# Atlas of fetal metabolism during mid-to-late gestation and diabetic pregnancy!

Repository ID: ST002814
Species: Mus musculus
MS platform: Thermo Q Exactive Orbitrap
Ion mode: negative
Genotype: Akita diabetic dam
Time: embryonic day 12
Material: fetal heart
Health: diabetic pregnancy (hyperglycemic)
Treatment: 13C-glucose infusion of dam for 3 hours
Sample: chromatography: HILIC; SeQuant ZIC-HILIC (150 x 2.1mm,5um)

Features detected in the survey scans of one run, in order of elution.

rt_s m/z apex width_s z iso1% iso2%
406 184.0805 6.6e4 22 - - -
406 182.9921 6.6e4 28 - - -
406 208.9336 6.4e4 22 - - -
406 371.1353 5.8e4 19 - - -
406 321.0482 5.6e4 19 - - -
406 337.0768 5.3e4 19 - - -
406 222.0643 5.2e4 16 - - -
406 195.0289 4.8e4 35 - - -
406 192.0500 3.8e4 16 - - -
406 239.0293 3.5e4 16 - - -
406 195.0389 3.4e4 16 - - -
406 216.0498 2.6e4 19 - - -
406 186.0872 2.5e4 13 - - -
406 139.0056 2.2e4 32 - - -
406 210.9305 2.2e4 22 - - -
406 216.0866 1.7e4 13 - - -
409 300.1290 1.9e5 16 - - -
409 249.0558 1.5e5 19 1 28 35
409 250.0496 9.7e4 19 - - -
409 216.0292 7.4e4 25 - - -
409 365.0713 6.9e4 19 - - -
409 249.0465 4.9e4 28 - - -
409 377.1294 4.6e4 13 - - -
409 331.0708 4.3e4 40 - - -
409 161.0078 4.3e4 77 - - -
409 256.0489 4.2e4 25 - - -
409 257.0536 4.2e4 13 - - -
409 244.0666 4.1e4 16 - - -
409 72.0076 3.9e4 22 - - -
409 250.0360 2.6e4 13 - - -
409 176.0553 2.3e4 22 - - -
409 274.1767 2.1e4 13 - - -
412 328.1239 2.1e5 16 - - -
412 181.9647 1.9e5 13 - - -
412 405.1243 1.7e5 16 - - -
412 277.0502 1.6e5 16 - - -
412 272.0616 1.1e5 19 - - -
412 239.0764 1.0e5 22 - - -
412 201.0699 9.5e4 47 - - -
412 189.0755 9.3e4 31 - - -
412 375.1141 7.1e4 22 - - -
412 385.1147 7.1e4 16 - - -
412 376.0652 5.7e4 19 - - -
412 287.0556 5.7e4 22 - - -
412 399.1300 5.7e4 19 - - -
412 118.0636 3.3e4 13 - - -
412 214.9952 3.0e4 22 - - -
412 172.0392 2.2e4 13 - - -
412 344.0914 1.9e4 13 - - -
415 216.0351 2.3e5 19 - - -
415 179.0337 2.0e5 25 - - -
415 282.0506 1.4e5 15 - - -
415 298.1135 1.3e5 19 - - -
415 217.0385 1.2e5 41 - - -
415 218.0420 1.0e5 41 - - -
415 223.0490 9.5e4 22 - - -
415 272.9991 8.4e4 43 - - -
415 218.0325 6.7e4 25 - - -
415 413.1333 6.2e4 12 - - -
415 195.0197 5.8e4 16 - - -
415 198.0598 5.3e4 22 - - -
415 435.1340 5.3e4 19 - - -
415 286.9771 5.2e4 40 - - -
415 233.0294 5.1e4 18 - - -
415 460.1087 4.3e4 18 - - -
415 219.0357 4.3e4 35 - - -
415 229.0821 4.3e4 47 - - -
415 413.1098 4.2e4 19 - - -
415 220.0390 3.9e4 35 - - -
415 195.0573 3.7e4 16 - - -
415 407.1325 3.0e4 13 - - -
415 506.0851 2.7e4 15 - - -
415 300.1199 2.7e4 19 - - -
415 360.0862 2.3e4 34 - - -
418 337.0902 1.1e5 21 - - -
418 646.0464 1.1e5 12 - - -
418 771.0605 9.9e4 15 - - -
418 585.1231 8.4e4 12 - - -
418 205.0705 7.0e4 37 - - -
418 338.0939 5.8e4 18 - - -
418 710.1380 5.6e4 9 - - -
418 312.1056 5.0e4 15 - - -
418 369.1196 4.4e4 32 - - -
418 327.0858 4.1e4 19 - - -
418 346.0913 4.1e4 15 - - -
418 427.1248 3.6e4 25 - - -
418 304.1336 3.4e4 12 - - -
418 114.9885 2.6e4 16 - - -
418 94.9916 2.6e4 130 - - -
418 205.0132 2.0e4 13 - - -
418 116.9270 2.0e4 19 - - -
422 123.9679 2.0e5 18 - - -
422 231.0977 7.9e4 31 - - -
422 320.0646 7.8e4 25 - - -
422 896.0749 6.4e4 15 - - -
422 397.1145 4.3e4 15 - - -
422 229.0708 3.0e4 69 - - -
422 191.0334 2.3e4 18 - - -
425 811.5858 9.8e4 18 - - -
425 182.9544 8.6e4 129 - - -
425 937.1017 4.2e4 12 2 99 -
425 125.8987 3.6e4 34 - - -
425 182.9459 3.5e4 40 - - -
428 999.1077 2.2e5 15 - - -
428 374.0355 1.8e5 24 - - -
428 249.0630 1.3e5 18 - - -
428 182.9897 1.0e5 62 - - -
428 167.9958 9.7e4 21 - - -
428 756.1518 8.3e4 21 - - -
428 207.9887 7.8e4 27 - - -
428 874.5939 6.5e4 15 - - -
428 152.9943 5.0e4 21 - - -
428 128.0061 4.2e4 21 - - -
428 318.1560 3.4e4 12 - - -
428 96.9759 3.1e4 334 - - -
431 193.0129 1.9e5 25 - - -
431 250.0194 1.3e5 18 - - -
431 631.1387 1.3e5 21 - - -
431 205.0340 1.0e5 24 - - -
431 299.1004 9.7e4 21 - - -
431 226.0475 9.1e4 24 - - -
431 242.0790 7.3e4 21 - - -
431 106.9792 7.1e4 25 - - -
431 881.1656 6.9e4 21 - - -
431 329.1232 6.4e4 37 - - -
431 440.0363 6.1e4 28 - - -
431 302.1001 5.9e4 15 - - -
431 149.9851 5.4e4 18 - - -
431 197.9742 4.3e4 24 - - -
431 877.6271 4.3e4 12 - - -
431 221.9832 4.1e4 43 - - -
431 93.9709 3.5e4 12 - - -
431 194.0446 2.5e4 21 - - -
431 199.0235 2.5e4 18 - - -
434 330.0755 1.7e5 43 - - -
434 211.0236 9.8e4 34 - - -
434 81.9514 5.8e4 21 - - -
434 217.0707 5.2e4 69 - - -
434 88.0477 5.1e4 18 - - -
434 308.1173 4.3e4 24 - - -
434 248.9165 4.1e4 15 - - -
434 149.0231 4.0e4 15 - - -
434 313.1342 3.6e4 24 - - -
437 175.0598 1.5e5 40 - - -
437 370.1137 8.9e4 24 1 35 -
437 404.1120 8.0e4 25 - - -
437 140.0702 7.7e4 94 - - -
437 347.0756 7.4e4 24 - - -
437 387.1638 6.4e4 15 - - -
437 209.0081 5.8e4 21 - - -
437 248.0710 5.4e4 28 - - -
437 232.0241 4.6e4 49 - - -
437 88.0294 4.6e4 12 - - -
437 185.0442 3.6e4 52 - - -
437 372.1289 2.8e4 27 - - -
437 455.0900 2.8e4 27 - - -
437 73.5668 2.7e4 21 - - -
440 505.1045 2.3e5 18 - - -
440 124.0165 2.3e5 34 - - -
440 146.0233 2.1e5 28 - - -
440 336.0962 2.0e5 21 - - -
440 373.1243 1.7e5 31 - - -
440 630.1189 1.7e5 18 - - -
440 242.0508 1.6e5 34 - - -
440 368.1067 1.2e5 27 - - -
440 755.1328 1.2e5 16 - - -
440 114.0264 1.1e5 31 - - -
440 432.1281 1.0e5 40 - - -
440 182.0648 8.0e4 31 - - -
440 211.0812 7.7e4 19 - - -
440 880.1485 7.3e4 15 - - -
440 115.0298 6.2e4 28 - - -
440 215.0087 5.6e4 25 - - -
440 170.0445 5.3e4 37 - - -
440 95.0124 5.1e4 34 - - -
440 136.0389 3.8e4 65 - - -
440 285.0213 3.4e4 22 - - -
440 182.0083 3.4e4 19 - - -
440 507.1007 2.8e4 12 - - -
440 375.1308 2.6e4 15 - - -
440 86.0233 2.3e4 226 - - -
443 270.0758 2.3e5 22 1 16 29
443 123.9855 2.2e5 24 - - -
443 143.0335 2.1e5 52 1 17 -
443 118.0396 1.7e5 31 - - -
443 180.0289 1.7e5 28 - - -
443 310.1243 1.2e5 22 - - -
443 103.9975 1.1e5 161 - - -
443 369.1101 1.1e5 24 - - -
443 145.0788 1.0e5 18 - - -
443 123.0471 9.9e4 25 - - -
443 366.1076 9.6e4 21 - - -
443 164.9934 9.1e4 12 - - -
443 358.0803 7.5e4 28 - - -
443 228.0804 7.5e4 18 - - -
443 112.0500 7.3e4 22 - - -
443 167.0643 7.1e4 34 - - -
443 395.0788 7.1e4 28 - - -
443 417.1867 6.4e4 25 - - -
443 312.0859 5.7e4 21 - - -
